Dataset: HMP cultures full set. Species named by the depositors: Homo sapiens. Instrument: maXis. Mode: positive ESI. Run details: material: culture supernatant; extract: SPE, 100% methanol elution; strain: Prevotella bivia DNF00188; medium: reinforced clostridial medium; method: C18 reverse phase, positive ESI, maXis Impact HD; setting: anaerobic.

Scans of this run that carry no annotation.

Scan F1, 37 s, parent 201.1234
ProductMz	RA
83.0661	49
86.0955	510
100.0225	39
100.1129	53
114.0920	84
120.0798	75
121.0808	38
126.0898	97
128.1077	38
130.0502	56
130.9580	48
133.0766	41
138.0537	53
141.1018	84
142.0341	147
143.0948	49
155.9675	39
158.9612	51
168.0576	41
173.1278	522
174.1174	44
176.9700	46
182.0817	46
183.1128	102
184.0412	72
184.1366	73
187.9227	41
201.1247	1000

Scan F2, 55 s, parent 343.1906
ProductMz	RA
86.0953	28
130.0638	218
132.0830	20
136.0755	42
142.0638	18
153.0654	46
155.0822	149
156.0842	39
170.0612	31
170.9926	18
173.0982	19
184.1122	49
212.0999	19
229.1555	94
239.1424	23
267.1369	34
268.1184	16
268.1423	18
283.1530	18
284.1404	137
285.1421	51
298.1651	22
309.1456	47
310.1446	24
315.0957	16
325.1905	27
326.1685	74
343.1884	1000

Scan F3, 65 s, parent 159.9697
ProductMz	RA
86.0338	125
89.9391	81
94.9967	100
113.9639	100
114.9621	118
115.0226	103
123.9422	78
130.0703	96
135.9454	44
141.9552	133
142.9868	52
143.0142	1000
144.0733	103
148.9632	89

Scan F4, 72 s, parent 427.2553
ProductMz	RA
84.0431	58
86.0618	71
86.0983	185
98.0620	43
126.0561	120
127.0546	47
129.1003	43
141.0982	44
155.0826	75
168.0296	47
183.1489	389
184.1546	93
190.0374	44
211.1460	879
212.1495	133
217.1160	511
218.1253	71
260.1250	117
300.0971	40
308.2007	47
314.1721	1000
315.1725	84
371.1793	52
377.8656	48
424.6997	41
427.2595	504

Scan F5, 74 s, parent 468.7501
ProductMz	RA
127.0364	128
127.0811	131
129.1032	220
136.0740	131
143.0812	137
155.0820	685
169.1064	256
171.0754	146
173.1330	137
185.0920	185
187.1054	173
203.1029	649
205.0926	140
212.0965	161
242.1118	196
260.1252	1000
261.0649	128
280.1115	134
304.1480	137
319.1702	137
325.1938	408
339.1852	173
353.1851	134
373.2035	164
436.2354	155
453.2557	280
462.2242	155
466.2060	137

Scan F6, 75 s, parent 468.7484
ProductMz	RA
86.0594	237
112.0814	116
113.0827	107
127.0414	104
127.0878	351
129.1006	159
155.0812	490
189.0869	97
203.1023	1000
236.1214	102
242.1106	192
260.1297	367
268.1190	140
290.1640	135
303.1370	97
317.0777	107
325.1900	102
334.1503	126
346.6600	142
357.1757	190
381.9837	118
385.1769	97
411.7339	107
424.2323	114
444.6933	100
450.1944	152
459.7366	104
465.9584	100

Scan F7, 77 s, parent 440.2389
ProductMz	RA
86.0609	362
86.0983	224
116.0682	229
127.0860	833
143.0792	257
144.9948	252
155.0490	314
155.0811	1000
173.0930	352
176.9985	162
183.1508	252
187.0692	314
210.1402	243
240.1687	224
244.1318	424
245.0884	238
278.1454	238
315.1582	171
325.1873	371
328.1672	209
353.2181	181
366.8294	167
373.8869	167
391.6733	176
402.1852	195
430.2223	176
431.2348	186
440.2394	219

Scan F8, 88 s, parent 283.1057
ProductMz	RA
84.0468	120
86.0946	129
87.0442	116
112.0060	98
116.0715	196
118.0135	120
126.0904	133
132.0630	102
133.0816	133
143.0447	102
149.0929	116
158.0976	111
189.0959	98
197.1245	173
198.1305	89
200.0693	102
209.1072	98
210.0913	116
218.9631	107
220.9639	89
241.1235	129
242.1010	102
247.1176	102
255.1521	107
269.8296	133
281.1172	133
281.1587	138
283.1076	1000

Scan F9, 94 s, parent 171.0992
ProductMz	RA
84.9615	242
88.9467	50
107.0543	68
113.9609	123
132.9607	128
146.0642	137
148.0154	137
171.0979	1000

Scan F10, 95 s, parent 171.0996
ProductMz	RA
84.9606	26
95.0561	111
96.0794	38
101.0425	54
112.0765	66
124.0922	106
125.9882	40
128.0672	71
129.0601	33
143.1201	69
149.9432	50
162.0215	40
171.0989	1000

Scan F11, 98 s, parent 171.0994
ProductMz	RA
86.0580	63
105.0715	106
109.0409	70
120.0253	56
125.0669	56
130.0071	70
141.0996	102
143.1160	102
148.0186	85
149.0235	63
153.0027	63
167.0059	113
171.0992	1000

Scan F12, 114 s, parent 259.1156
ProductMz	RA
84.0786	241
91.0532	55
103.0502	55
107.0581	55
112.0848	49
116.0735	68
117.0899	43
120.0807	49
121.0877	47
129.1018	115
141.1532	60
147.1061	45
168.1317	41
170.0614	41
186.1371	40
187.0002	58
189.0835	60
195.1521	53
207.0175	49
207.0442	49
215.1133	41
235.1058	47
236.0029	55
237.0634	62
239.0883	55
240.1521	41
242.9838	45
259.1151	1000

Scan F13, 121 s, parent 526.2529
ProductMz	RA
86.0978	299
127.0881	312
155.0796	554
165.0790	214
187.1061	406
189.0850	750
214.1311	245
226.1205	272
269.1362	290
286.1381	741
286.1746	353
301.1461	214
343.1799	219
355.6840	241
356.1850	237
357.1753	1000
383.6898	906
384.1843	210
432.2089	544
433.2099	272
451.1965	210
481.2574	362
482.2526	259
488.2463	250
523.2491	308
524.2238	228
524.2561	250
526.2548	464

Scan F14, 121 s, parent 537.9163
ProductMz	RA
84.0824	333
86.0601	732
86.0965	405
116.0680	536
127.0869	549
130.0721	353
143.0638	333
145.0623	536
171.0772	1000
173.0530	333
175.1189	614
189.0922	327
216.0993	399
242.1151	379
286.1416	314
287.1137	359
288.0776	896
331.1621	843
343.1339	379
350.6919	536
399.2021	438
416.2234	824
417.2273	451
442.2484	444
456.2270	438
507.2484	333
535.2579	327
536.2544	333

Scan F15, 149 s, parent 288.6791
ProductMz	RA
86.0975	112
110.0709	1000
111.0669	64
116.0709	522
129.1045	100
130.0638	61
131.0494	44
138.0296	51
138.0652	92
155.0886	43
161.1044	53
178.1353	213
179.1358	79
182.0829	62
211.1448	56
221.1489	40
223.1568	483
251.1452	344
252.1539	49
253.1573	79
257.1375	56
265.1161	42
287.1404	60

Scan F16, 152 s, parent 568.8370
ProductMz	RA
84.0826	58
86.0627	47
86.0970	130
115.0878	65
129.0637	43
129.1021	144
197.1276	47
213.0852	51
226.1194	223
230.1136	1000
231.1166	113
339.2016	60
468.2423	45

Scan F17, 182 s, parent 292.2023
ProductMz	RA
76.0375	153
79.0550	122
97.9937	107
111.1130	115
112.1087	111
137.0722	137
151.1181	84
160.1082	118
167.1165	115
172.0079	88
177.1521	118
193.1166	80
199.0352	80
202.0205	164
229.2345	130
230.0910	95
235.1521	118
238.0840	84
241.0647	95
247.1577	84
251.0955	80
257.1891	99
270.1339	111
272.9724	111
273.2201	99
282.1067	111
284.6859	95
292.2037	1000

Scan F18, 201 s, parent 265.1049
ProductMz	RA
81.0683	93
110.0600	77
136.0760	82
148.9248	48
196.0979	48
206.1384	56
210.1093	119
219.1821	45
223.0830	48
223.1799	56
234.1304	71
237.1037	87
247.1637	74
247.2445	63
253.1417	77
259.1276	74
263.1529	77
265.1015	1000

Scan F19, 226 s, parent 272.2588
ProductMz	RA
83.0888	100
93.0663	69
95.0808	72
110.1078	53
111.1283	56
123.1110	65
132.9735	56
133.0687	50
163.0155	84
174.0417	56
181.2215	50
216.1233	90
226.2483	50
242.2482	78
251.0727	69
254.2418	125
255.2511	62
272.2601	1000

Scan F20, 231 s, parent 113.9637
ProductMz	RA
79.0541	107
90.9471	244
100.9437	81
108.9524	159
113.9643	1000

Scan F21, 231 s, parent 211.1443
ProductMz	RA
84.9613	67
86.0929	143
86.9439	53
114.0897	71
125.0648	65
138.1143	62
138.1279	51
155.1539	40
166.1222	62
167.1550	42
183.1546	125
192.0962	82
193.0894	47
197.1370	80
211.1456	1000

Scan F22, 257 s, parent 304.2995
ProductMz	RA
91.0544	384
113.0556	86
118.9194	66
137.1290	86
159.1135	69
189.0418	97
192.0644	100
203.0054	128
207.9858	59
210.9653	55
212.2342	149
225.0137	76
255.9693	73
263.1585	114
265.1445	97
270.8368	111
274.0832	83
279.0883	69
281.0609	104
286.2322	73
304.3018	1000

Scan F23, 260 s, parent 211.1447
ProductMz	RA
86.0982	79
98.0594	145
119.0856	76
138.1274	41
139.0863	54
149.9399	50
154.0627	69
161.8773	91
164.0726	66
167.0587	79
168.1506	69
183.1497	91
209.0515	91
211.1456	1000

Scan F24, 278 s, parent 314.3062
ProductMz	RA
82.9488	43
86.0603	87
97.1000	62
119.0396	79
144.9890	43
166.9615	30
167.0283	98
196.0619	60
217.0385	57
236.0922	71
251.1010	84
252.0292	30
253.0629	106
253.1070	68
254.2818	43
275.1680	109
284.2642	49
284.3020	95
286.1039	65
286.2996	52
290.0413	95
293.0338	87
296.3180	60
314.3091	1000

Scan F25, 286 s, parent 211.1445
ProductMz	RA
86.0977	102
126.0534	62
144.0434	55
151.9762	50
156.1650	85
166.1204	62
183.1455	127
185.0707	62
211.1454	1000

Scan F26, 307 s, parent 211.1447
ProductMz	RA
86.0974	154
98.0588	63
106.0393	57
114.0890	44
127.0789	72
135.1169	94
137.0780	72
138.1272	60
154.0855	66
166.1209	57
183.1467	107
211.1456	1000

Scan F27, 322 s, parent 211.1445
ProductMz	RA
86.0981	154
98.0623	48
99.0624	31
126.1294	43
130.9974	33
134.0100	30
137.0713	40
138.1240	46
141.1009	28
144.0040	73
151.1506	35
154.0785	43
172.9549	45
183.1560	46
185.1657	30
187.0819	75
211.1454	1000

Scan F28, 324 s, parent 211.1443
ProductMz	RA
86.9609	46
87.1022	41
98.0639	48
112.0847	67
114.0923	58
154.0491	65
154.0751	60
159.0057	53
167.1275	48
170.9673	71
184.0032	32
185.1659	46
209.1432	67
211.1464	1000

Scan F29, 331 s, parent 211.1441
ProductMz	RA
81.0694	75
86.0931	128
95.0880	40
108.0809	78
140.1451	70
156.1389	72
167.0781	86
183.1547	150
184.1448	61
193.0897	94
211.1416	1000

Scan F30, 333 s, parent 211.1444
ProductMz	RA
86.0964	69
87.0992	63
98.0599	170
99.0718	78
100.0794	110
109.0678	72
109.1061	116
114.0941	143
131.9238	57
138.1191	84
143.0111	66
143.0624	69
154.0670	87
192.1071	63
195.0771	54
198.2480	78
211.1454	1000

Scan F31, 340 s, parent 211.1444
ProductMz	RA
86.0945	79
98.0595	86
114.0921	112
138.1081	60
138.1293	71
153.0811	94
154.0756	97
154.1221	105
155.1507	94
181.9256	150
183.1438	146
184.1544	172
211.1456	1000

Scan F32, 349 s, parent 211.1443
ProductMz	RA
86.0966	288
87.1002	80
99.0461	53
109.9991	68
125.9842	59
130.9940	33
140.1025	80
164.1214	98
166.1300	45
183.1507	47
184.9852	50
193.1056	98
194.1187	65
211.1475	1000

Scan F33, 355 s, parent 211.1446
ProductMz	RA
83.0839	25
98.0583	114
114.0973	72
121.9517	57
123.0926	44
126.1373	51
154.0202	47
155.1602	81
183.1460	150
201.0066	42
211.1455	1000

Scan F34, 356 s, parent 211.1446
ProductMz	RA
86.0906	43
97.0624	56
98.0609	202
108.9050	56
114.0903	82
126.1295	51
130.0976	102
138.1253	61
154.0757	41
165.0048	38
183.1529	184
186.9806	64
208.0946	69
211.1467	1000

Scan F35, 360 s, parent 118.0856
ProductMz	RA
94.9423	66
97.0015	107
118.0875	1000

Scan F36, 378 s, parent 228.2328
ProductMz	RA
83.0868	43
116.9554	91
125.0987	58
145.9497	56
153.0945	79
158.9601	51
181.0951	244
182.1068	58
184.1322	61
186.9493	63
193.1612	36
198.9087	71
209.0902	66
214.0094	71
222.1500	94
228.2348	1000

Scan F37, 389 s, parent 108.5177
ProductMz	RA
78.9945	149
85.0052	89
86.0073	80
87.0044	1000
88.0060	158
88.0517	107
91.0018	74
92.9465	98
96.0097	607
97.0102	848
98.0110	339
100.0152	89
101.0104	48
106.0142	375
107.0130	185

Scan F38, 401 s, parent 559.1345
ProductMz	RA
82.9426	47
151.0427	56
162.9834	33
163.0408	37
194.9176	37
226.0432	39
227.0464	81
227.2754	33
236.9486	40
252.8619	42
283.1169	51
286.0072	33
289.0021	32
297.0777	54
301.0569	58
346.8483	40
352.7437	51
358.0716	47
360.0713	46
360.3785	35
373.1131	70
447.7063	42
451.1149	33
473.6996	39
519.2480	39
535.9377	51
557.3995	40
559.1293	1000

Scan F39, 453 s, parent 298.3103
ProductMz	RA
80.9497	115
83.0859	112
92.9465	84
167.1271	59
234.9076	56
254.1309	105
258.1513	70
275.2579	42
279.2385	70
284.7914	52
298.3127	1000

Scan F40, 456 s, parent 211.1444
ProductMz	RA
113.0739	123
114.0906	178
127.0911	147
138.1256	103
155.1556	75
183.1478	82
185.1669	82
195.0806	62
211.1457	1000

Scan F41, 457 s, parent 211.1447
ProductMz	RA
86.0955	106
87.0963	45
98.0633	120
99.0930	50
148.9486	32
152.1032	38
154.0737	79
155.1533	38
166.1196	48
167.1543	38
183.1452	50
204.8566	30
211.1458	1000

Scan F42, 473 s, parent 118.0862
ProductMz	RA
94.9460	142
118.0871	1000

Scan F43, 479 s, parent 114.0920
ProductMz	RA
90.9983	43
96.0797	98
101.5119	118
108.5137	118
110.5175	165
114.0936	1000

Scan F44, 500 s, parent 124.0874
ProductMz	RA
83.0612	128
124.0871	1000

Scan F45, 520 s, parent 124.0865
ProductMz	RA
84.0565	40
124.0874	1000

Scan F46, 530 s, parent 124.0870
ProductMz	RA
106.0712	139
124.0864	1000

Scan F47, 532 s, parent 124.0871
ProductMz	RA
106.0728	87
124.0868	1000

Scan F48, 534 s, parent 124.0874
ProductMz	RA
106.0744	103
124.0862	1000

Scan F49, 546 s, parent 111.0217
ProductMz	RA
88.0032	82
97.0102	1000
102.9651	65
106.0131	168
107.0156	113

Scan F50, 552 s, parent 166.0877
ProductMz	RA
103.0567	71
120.0805	1000
121.1039	48
124.0863	117
149.0618	52
166.0866	416

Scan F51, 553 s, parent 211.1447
ProductMz	RA
74.9368	49
86.0976	74
114.0923	51
123.1184	56
135.1172	78
140.0523	40
170.1911	45
183.1486	60
185.0925	51
211.1454	1000
